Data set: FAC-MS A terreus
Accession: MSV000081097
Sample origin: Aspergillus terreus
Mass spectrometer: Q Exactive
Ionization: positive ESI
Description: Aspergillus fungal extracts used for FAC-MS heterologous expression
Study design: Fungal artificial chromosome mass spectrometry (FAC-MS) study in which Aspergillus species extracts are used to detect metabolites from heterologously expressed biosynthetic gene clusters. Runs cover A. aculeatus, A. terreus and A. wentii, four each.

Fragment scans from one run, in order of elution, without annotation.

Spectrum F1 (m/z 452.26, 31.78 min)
196.061 | 55
225.066 | 61
226.070 | 6
230.118 | 9
244.134 | 100
245.137 | 9
258.149 | 31
301.191 | 15

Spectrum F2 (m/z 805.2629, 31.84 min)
166.050 | 95
198.076 | 51
225.066 | 100
226.069 | 6
366.124 | 21
367.127 | 5

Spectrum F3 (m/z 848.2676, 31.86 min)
166.050 | 87
198.076 | 54
225.066 | 100
226.070 | 4
366.124 | 6

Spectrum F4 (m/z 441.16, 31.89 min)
121.029 | 18
173.096 | 24
191.107 | 39
203.034 | 21
214.123 | 100
215.126 | 80
287.071 | 12
329.117 | 19
335.128 | 18
347.128 | 14

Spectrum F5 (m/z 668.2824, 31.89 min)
166.050 | 5
210.076 | 97
225.066 | 100
226.070 | 9
241.095 | 18
242.103 | 26
281.092 | 21
325.118 | 77
326.122 | 9
366.125 | 5

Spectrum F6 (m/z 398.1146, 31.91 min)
105.034 | 12
121.029 | 100
122.032 | 5
134.060 | 5
150.055 | 21
225.066 | 10
249.066 | 26
265.061 | 15
278.093 | 9
398.114 | 13

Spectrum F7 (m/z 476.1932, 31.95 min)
173.096 | 55
179.107 | 20
191.107 | 100
203.034 | 46
293.081 | 30
309.076 | 30
335.128 | 32
347.128 | 29
353.138 | 30
363.123 | 49

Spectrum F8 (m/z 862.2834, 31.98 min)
166.050 | 87
198.077 | 53
225.066 | 100
226.070 | 5

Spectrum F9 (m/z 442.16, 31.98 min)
173.096 | 54
191.107 | 100
192.110 | 27
203.034 | 46
214.123 | 74
215.126 | 47
293.081 | 23
309.076 | 29
335.128 | 38
336.131 | 25

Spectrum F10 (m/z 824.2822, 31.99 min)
166.050 | 5
225.066 | 5
249.066 | 24
261.066 | 5
278.093 | 28
323.118 | 13
366.124 | 100
367.127 | 8
384.134 | 18

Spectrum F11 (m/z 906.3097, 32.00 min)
210.076 | 100
225.066 | 56
242.102 | 10

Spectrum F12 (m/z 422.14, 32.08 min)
166.050 | 73
180.066 | 5
198.076 | 14
225.066 | 100
226.070 | 6

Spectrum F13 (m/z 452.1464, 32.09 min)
196.061 | 52
210.076 | 31
225.066 | 100
226.070 | 7
244.134 | 5

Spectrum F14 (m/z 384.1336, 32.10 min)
249.066 | 98
250.070 | 8
261.066 | 20
278.093 | 28
323.118 | 29
366.124 | 100
367.127 | 13

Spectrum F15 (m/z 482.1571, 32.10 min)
210.076 | 73
225.066 | 12
226.071 | 22
241.061 | 100
242.065 | 4
432.120 | 8
450.131 | 5

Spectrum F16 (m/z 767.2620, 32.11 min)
249.066 | 26
261.066 | 7
278.093 | 21
323.118 | 14
366.124 | 100
367.127 | 13
384.135 | 16

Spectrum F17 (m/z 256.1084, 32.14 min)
120.045 | 100
146.024 | 17
163.075 | 5
239.082 | 92
240.085 | 5

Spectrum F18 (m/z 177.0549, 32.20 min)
59.050 | 77
121.102 | 5
149.024 | 100
150.027 | 5

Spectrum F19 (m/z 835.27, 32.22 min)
70.066 | 44
136.076 | 15
196.061 | 29
210.076 | 52
225.066 | 100
226.070 | 9
228.087 | 9
279.134 | 37
282.113 | 13
471.156 | 12

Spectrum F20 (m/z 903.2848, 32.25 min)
196.061 | 28
210.076 | 55
225.066 | 100
226.070 | 5
228.087 | 9

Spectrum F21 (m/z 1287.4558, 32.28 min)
136.076 | 5
196.061 | 13
210.076 | 53
225.066 | 100
226.070 | 6
228.087 | 8
279.134 | 28
282.113 | 6
471.156 | 10
609.235 | 5

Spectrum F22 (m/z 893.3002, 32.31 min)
70.066 | 10
196.061 | 14
210.076 | 57
211.080 | 8
225.066 | 100
226.070 | 19
228.087 | 10
233.129 | 7
349.143 | 8
472.160 | 5

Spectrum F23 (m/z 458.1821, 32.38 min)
203.034 | 11
275.071 | 16
287.071 | 18
307.097 | 68
329.117 | 52
347.128 | 100
348.132 | 10
351.087 | 19
373.108 | 16
391.118 | 23

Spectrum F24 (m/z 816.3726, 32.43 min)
210.076 | 19
225.066 | 35
226.070 | 8
249.066 | 23
261.066 | 6
278.093 | 25
323.118 | 15
366.124 | 100
367.128 | 12
384.135 | 18

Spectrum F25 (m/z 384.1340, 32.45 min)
249.066 | 92
250.070 | 8
261.066 | 18
278.093 | 26
323.118 | 26
366.124 | 100
367.127 | 16

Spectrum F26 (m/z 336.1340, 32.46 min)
249.066 | 32
261.066 | 6
278.093 | 13
318.124 | 100
319.127 | 12
336.134 | 16

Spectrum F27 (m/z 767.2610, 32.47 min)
210.077 | 8
225.066 | 19
226.070 | 4
249.066 | 26
261.066 | 7
278.093 | 25
323.118 | 13
366.124 | 100
367.127 | 17
384.135 | 15

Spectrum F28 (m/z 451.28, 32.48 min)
196.061 | 22
210.076 | 43
225.066 | 100

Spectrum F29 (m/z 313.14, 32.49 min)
91.055 | 100
107.050 | 4
135.044 | 4
149.024 | 47
163.039 | 5
267.065 | 6

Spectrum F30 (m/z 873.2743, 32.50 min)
166.050 | 5
196.061 | 23
210.076 | 30
225.066 | 100
226.069 | 4
228.087 | 8
